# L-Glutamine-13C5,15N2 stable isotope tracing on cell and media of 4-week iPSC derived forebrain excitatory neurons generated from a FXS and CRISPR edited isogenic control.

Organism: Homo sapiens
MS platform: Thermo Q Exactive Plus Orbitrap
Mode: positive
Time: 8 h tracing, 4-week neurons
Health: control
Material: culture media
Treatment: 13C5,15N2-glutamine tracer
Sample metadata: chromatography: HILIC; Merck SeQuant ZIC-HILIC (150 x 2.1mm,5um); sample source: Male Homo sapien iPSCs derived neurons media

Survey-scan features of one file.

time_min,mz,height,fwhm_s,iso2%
9.76,168.069,3.3e4,19,-
9.79,198.028,6.5e5,17,-
9.79,220.009,8.7e4,20,-
9.79,747.907,8.3e4,25,-
9.79,212.087,8.2e4,40,-
9.79,426.043,6.8e4,16,-
9.79,348.070,6.7e4,46,-
9.81,627.949,3.1e5,22,18
9.81,585.086,2.5e5,16,20
9.81,423.032,2.0e5,16,-
9.81,589.045,1.3e5,17,-
9.81,97.029,1.3e5,12,-
9.81,388.181,1.3e5,26,-
9.81,409.017,1.3e5,17,-
9.81,186.016,1.3e5,19,-
9.81,407.003,1.1e5,13,-
9.81,455.090,9.0e4,16,-
9.81,649.021,5.5e4,33,-
9.81,156.991,5.1e4,45,-
9.83,570.999,7.6e5,17,19
9.83,529.986,3.4e5,29,-
9.83,584.089,3.3e5,19,-
9.83,422.036,3.2e5,19,-
9.83,725.926,1.7e5,23,-
9.83,553.061,1.5e5,20,-
9.83,357.170,8.7e4,32,-
9.83,170.097,7.0e4,187,-
9.83,545.959,6.5e4,16,-
9.83,551.968,6.2e4,22,-
9.83,298.115,6.0e4,6,-
9.83,152.107,5.5e4,20,-
9.83,283.122,5.3e4,43,-
9.83,96.056,4.3e4,12,-
9.86,406.006,4.7e5,17,-
9.86,212.091,1.8e5,9,-
9.86,567.970,1.0e5,25,-
9.86,546.999,7.8e4,19,-
9.86,588.095,7.3e4,13,-
9.86,525.029,4.9e4,9,-
9.88,144.048,7.3e5,30,-
